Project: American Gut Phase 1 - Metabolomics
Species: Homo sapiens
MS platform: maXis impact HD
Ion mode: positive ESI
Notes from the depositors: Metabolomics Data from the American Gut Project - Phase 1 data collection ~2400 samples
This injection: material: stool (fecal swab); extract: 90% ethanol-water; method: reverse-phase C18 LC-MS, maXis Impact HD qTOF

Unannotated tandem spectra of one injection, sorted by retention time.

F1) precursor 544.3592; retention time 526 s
| m/z | rel. int. |
|---|---|
| 99.081 | 19 |
| 117.089 | 33 |
| 158.119 | 11 |
| 175.139 | 11 |
| 227.200 | 36 |
| 228.203 | 10 |
| 233.173 | 12 |
| 247.832 | 11 |
| 347.186 | 11 |
| 524.519 | 10 |
| 541.438 | 12 |
| 542.482 | 11 |
| 542.509 | 16 |
| 544.362 | 100 |

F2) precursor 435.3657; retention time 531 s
| m/z | rel. int. |
|---|---|
| 98.954 | 4 |
| 98.984 | 100 |
| 99.016 | 5 |
| 115.076 | 5 |
| 116.998 | 10 |
| 149.136 | 5 |
| 161.124 | 4 |
| 166.059 | 7 |
| 179.001 | 4 |
| 197.006 | 8 |
| 214.007 | 4 |
| 392.771 | 8 |
| 433.289 | 24 |
| 435.363 | 7 |

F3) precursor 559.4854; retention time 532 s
| m/z | rel. int. |
|---|---|
| 87.045 | 63 |
| 99.081 | 37 |
| 117.082 | 49 |
| 137.138 | 36 |
| 191.180 | 36 |
| 196.166 | 36 |
| 279.237 | 56 |
| 499.560 | 36 |
| 541.473 | 63 |
| 543.485 | 35 |
| 556.428 | 43 |
| 556.535 | 41 |
| 557.378 | 38 |
| 557.461 | 100 |

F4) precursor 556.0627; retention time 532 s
| m/z | rel. int. |
|---|---|
| 87.047 | 3 |
| 117.093 | 4 |
| 156.197 | 2 |
| 175.127 | 4 |
| 207.213 | 3 |
| 227.205 | 3 |
| 233.173 | 3 |
| 270.275 | 3 |
| 355.197 | 3 |
| 553.318 | 4 |
| 553.407 | 100 |
| 553.852 | 2 |
| 554.409 | 33 |
| 554.502 | 3 |

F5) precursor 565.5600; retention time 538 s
| m/z | rel. int. |
|---|---|
| 81.032 | 20 |
| 175.132 | 16 |
| 273.185 | 21 |
| 282.277 | 100 |
| 283.282 | 24 |
| 299.313 | 23 |
| 309.326 | 24 |
| 310.308 | 86 |
| 311.310 | 16 |
| 327.339 | 41 |
| 562.336 | 36 |
| 563.381 | 16 |
| 563.553 | 16 |
| 565.565 | 69 |

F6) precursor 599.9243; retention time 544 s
| m/z | rel. int. |
|---|---|
| 89.060 | 11 |
| 99.080 | 9 |
| 109.104 | 12 |
| 196.253 | 9 |
| 227.202 | 100 |
| 255.231 | 44 |
| 256.246 | 8 |
| 283.274 | 9 |
| 284.698 | 8 |
| 311.294 | 11 |
| 359.280 | 9 |
| 475.146 | 9 |
| 597.447 | 53 |
| 599.923 | 29 |

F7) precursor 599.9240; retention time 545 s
| m/z | rel. int. |
|---|---|
| 99.122 | 12 |
| 133.092 | 12 |
| 209.150 | 11 |
| 213.148 | 11 |
| 227.201 | 100 |
| 228.202 | 18 |
| 255.235 | 85 |
| 256.231 | 28 |
| 342.075 | 13 |
| 381.258 | 11 |
| 597.440 | 12 |
| 597.953 | 19 |
| 598.392 | 18 |
| 599.924 | 95 |

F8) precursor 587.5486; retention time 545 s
| m/z | rel. int. |
|---|---|
| 117.089 | 15 |
| 175.137 | 11 |
| 215.146 | 15 |
| 227.202 | 19 |
| 269.229 | 10 |
| 334.239 | 12 |
| 352.254 | 11 |
| 372.257 | 10 |
| 409.277 | 15 |
| 558.028 | 15 |
| 572.510 | 18 |
| 584.483 | 12 |
| 585.463 | 27 |
| 587.555 | 100 |

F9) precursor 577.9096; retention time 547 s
| m/z | rel. int. |
|---|---|
| 87.044 | 35 |
| 101.098 | 25 |
| 117.091 | 62 |
| 175.133 | 27 |
| 195.807 | 26 |
| 211.204 | 26 |
| 227.203 | 100 |
| 255.233 | 96 |
| 282.284 | 31 |
| 295.235 | 28 |
| 557.463 | 26 |
| 559.488 | 31 |
| 575.409 | 61 |
| 577.915 | 78 |

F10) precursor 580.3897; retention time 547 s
| m/z | rel. int. |
|---|---|
| 87.044 | 14 |
| 99.079 | 16 |
| 117.090 | 26 |
| 157.128 | 10 |
| 175.133 | 15 |
| 186.123 | 13 |
| 255.233 | 37 |
| 273.185 | 20 |
| 281.300 | 12 |
| 299.248 | 12 |
| 577.379 | 10 |
| 577.907 | 31 |
| 578.404 | 13 |
| 580.389 | 100 |

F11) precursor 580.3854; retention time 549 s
| m/z | rel. int. |
|---|---|
| 87.045 | 8 |
| 95.087 | 11 |
| 99.083 | 10 |
| 117.090 | 17 |
| 183.176 | 10 |
| 220.174 | 8 |
| 227.203 | 33 |
| 233.175 | 10 |
| 255.235 | 25 |
| 283.264 | 9 |
| 302.705 | 7 |
| 577.932 | 12 |
| 578.448 | 9 |
| 580.386 | 100 |

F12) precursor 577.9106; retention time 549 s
| m/z | rel. int. |
|---|---|
| 81.033 | 61 |
| 87.045 | 24 |
| 101.098 | 34 |
| 117.092 | 55 |
| 175.131 | 52 |
| 186.122 | 42 |
| 227.198 | 83 |
| 255.235 | 100 |
| 256.240 | 26 |
| 273.191 | 29 |
| 313.286 | 22 |
| 575.405 | 41 |
| 576.315 | 30 |
| 577.907 | 22 |

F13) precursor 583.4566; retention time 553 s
| m/z | rel. int. |
|---|---|
| 81.030 | 5 |
| 87.047 | 8 |
| 117.091 | 7 |
| 139.147 | 4 |
| 147.068 | 4 |
| 157.123 | 4 |
| 164.901 | 4 |
| 175.135 | 5 |
| 186.124 | 4 |
| 237.195 | 4 |
| 558.018 | 5 |
| 581.439 | 100 |
| 581.518 | 4 |
| 583.459 | 59 |

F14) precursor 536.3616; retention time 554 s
| m/z | rel. int. |
|---|---|
| 87.046 | 18 |
| 101.076 | 11 |
| 102.065 | 11 |
| 198.908 | 19 |
| 245.236 | 11 |
| 262.249 | 18 |
| 282.279 | 100 |
| 283.290 | 21 |
| 367.357 | 45 |
| 368.362 | 22 |
| 475.102 | 15 |
| 517.454 | 13 |
| 534.377 | 13 |
| 536.360 | 37 |

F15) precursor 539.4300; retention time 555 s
| m/z | rel. int. |
|---|---|
| 264.275 | 13 |
| 281.283 | 9 |
| 282.281 | 72 |
| 283.270 | 7 |
| 284.297 | 12 |
| 299.301 | 10 |
| 300.300 | 8 |
| 305.183 | 10 |
| 327.198 | 8 |
| 506.490 | 9 |
| 524.504 | 15 |
| 537.492 | 10 |
| 537.538 | 45 |
| 539.432 | 100 |

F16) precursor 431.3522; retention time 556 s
| m/z | rel. int. |
|---|---|
| 98.985 | 55 |
| 107.083 | 8 |
| 133.067 | 8 |
| 135.077 | 13 |
| 149.095 | 21 |
| 163.114 | 19 |
| 165.090 | 51 |
| 166.023 | 8 |
| 166.100 | 11 |
| 167.075 | 21 |
| 177.090 | 12 |
| 429.281 | 42 |
| 429.370 | 100 |
| 431.359 | 51 |

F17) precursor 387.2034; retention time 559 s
| m/z | rel. int. |
|---|---|
| 87.046 | 19 |
| 133.089 | 26 |
| 136.120 | 12 |
| 190.246 | 20 |
| 281.013 | 14 |
| 283.271 | 16 |
| 318.967 | 16 |
| 339.345 | 17 |
| 341.191 | 21 |
| 346.982 | 18 |
| 368.385 | 12 |
| 385.160 | 12 |
| 385.259 | 100 |
| 385.368 | 22 |

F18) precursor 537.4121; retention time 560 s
| m/z | rel. int. |
|---|---|
| 87.044 | 4 |
| 217.855 | 2 |
| 225.166 | 2 |
| 230.037 | 2 |
| 233.172 | 2 |
| 282.278 | 20 |
| 283.274 | 4 |
| 285.009 | 2 |
| 299.308 | 4 |
| 357.282 | 2 |
| 522.489 | 3 |
| 523.399 | 2 |
| 535.425 | 2 |
| 537.416 | 100 |

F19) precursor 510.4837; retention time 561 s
| m/z | rel. int. |
|---|---|
| 81.065 | 3 |
| 99.081 | 3 |
| 133.087 | 4 |
| 236.236 | 8 |
| 256.266 | 6 |
| 270.280 | 4 |
| 284.293 | 4 |
| 435.426 | 3 |
| 492.478 | 3 |
| 493.223 | 3 |
| 493.503 | 3 |
| 494.488 | 4 |
| 508.479 | 5 |
| 508.545 | 100 |

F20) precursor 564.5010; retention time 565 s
| m/z | rel. int. |
|---|---|
| 207.215 | 5 |
| 281.302 | 7 |
| 282.279 | 76 |
| 283.283 | 33 |
| 299.302 | 16 |
| 309.328 | 16 |
| 310.313 | 100 |
| 327.339 | 24 |
| 457.283 | 5 |
| 561.325 | 31 |
| 561.909 | 6 |
| 562.321 | 12 |
| 562.448 | 10 |
| 564.495 | 30 |

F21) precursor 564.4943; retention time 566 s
| m/z | rel. int. |
|---|---|
| 281.308 | 11 |
| 282.278 | 100 |
| 283.274 | 21 |
| 299.313 | 14 |
| 308.253 | 6 |
| 309.325 | 12 |
| 310.310 | 53 |
| 311.313 | 29 |
| 327.329 | 11 |
| 548.506 | 7 |
| 561.324 | 28 |
| 562.333 | 14 |
| 562.398 | 9 |
| 564.501 | 53 |

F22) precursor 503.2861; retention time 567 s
| m/z | rel. int. |
|---|---|
| 168.070 | 12 |
| 237.241 | 10 |
| 282.840 | 7 |
| 283.733 | 8 |
| 284.945 | 5 |
| 305.291 | 10 |
| 353.233 | 8 |
| 400.242 | 6 |
| 411.258 | 6 |
| 457.272 | 21 |
| 501.334 | 14 |
| 501.374 | 7 |
| 503.280 | 100 |

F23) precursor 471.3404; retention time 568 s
| m/z | rel. int. |
|---|---|
| 99.118 | 6 |
| 104.993 | 6 |
| 118.086 | 6 |
| 154.068 | 6 |
| 166.051 | 5 |
| 337.268 | 7 |
| 399.248 | 6 |
| 410.241 | 7 |
| 411.326 | 8 |
| 425.282 | 5 |
| 428.396 | 9 |
| 468.365 | 12 |
| 469.332 | 8 |
| 471.339 | 100 |

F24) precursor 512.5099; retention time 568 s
| m/z | rel. int. |
|---|---|
| 89.060 | 10 |
| 242.253 | 33 |
| 252.271 | 68 |
| 253.258 | 13 |
| 256.268 | 20 |
| 270.277 | 74 |
| 284.296 | 11 |
| 288.287 | 15 |
| 476.471 | 11 |
| 494.494 | 100 |
| 495.496 | 39 |
| 509.539 | 15 |
| 510.401 | 19 |
| 512.506 | 96 |

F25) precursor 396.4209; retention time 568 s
| m/z | rel. int. |
|---|---|
| 126.131 | 4 |
| 172.170 | 5 |
| 175.157 | 4 |
| 195.128 | 7 |
| 197.141 | 5 |
| 211.029 | 5 |
| 239.153 | 5 |
| 270.098 | 6 |
| 380.277 | 5 |
| 393.455 | 4 |
| 394.198 | 3 |
| 394.263 | 4 |
| 394.346 | 5 |
| 396.423 | 100 |

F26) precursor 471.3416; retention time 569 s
| m/z | rel. int. |
|---|---|
| 87.047 | 49 |
| 104.989 | 100 |
| 123.003 | 45 |
| 135.023 | 57 |
| 170.089 | 55 |
| 173.857 | 86 |
| 191.145 | 49 |
| 230.851 | 45 |
| 288.255 | 71 |
| 379.697 | 49 |
| 423.335 | 51 |
| 424.364 | 47 |
| 460.684 | 61 |
| 469.304 | 61 |

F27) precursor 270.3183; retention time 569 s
| m/z | rel. int. |
|---|---|
| 188.143 | 11 |
| 270.315 | 100 |

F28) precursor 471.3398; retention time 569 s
| m/z | rel. int. |
|---|---|
| 87.045 | 3 |
| 104.992 | 7 |
| 138.062 | 3 |
| 151.150 | 3 |
| 206.088 | 2 |
| 239.150 | 2 |
| 347.099 | 4 |
| 412.328 | 4 |
| 413.351 | 2 |
| 468.365 | 9 |
| 468.421 | 6 |
| 469.257 | 3 |
| 469.330 | 4 |
| 471.341 | 100 |

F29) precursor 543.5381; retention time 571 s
| m/z | rel. int. |
|---|---|
| 219.210 | 5 |
| 226.255 | 7 |
| 240.269 | 15 |
| 252.270 | 40 |
| 270.278 | 39 |
| 271.281 | 8 |
| 272.256 | 16 |
| 288.293 | 4 |
| 506.492 | 7 |
| 524.505 | 100 |
| 525.466 | 6 |
| 525.510 | 30 |
| 526.511 | 8 |
| 540.527 | 5 |

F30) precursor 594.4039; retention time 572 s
| m/z | rel. int. |
|---|---|
| 199.180 | 13 |
| 210.143 | 12 |
| 227.202 | 17 |
| 255.237 | 17 |
| 283.261 | 44 |
| 289.162 | 10 |
| 295.184 | 12 |
| 310.309 | 16 |
| 311.298 | 12 |
| 455.664 | 12 |
| 591.466 | 12 |
| 591.940 | 38 |
| 592.463 | 23 |
| 594.407 | 100 |
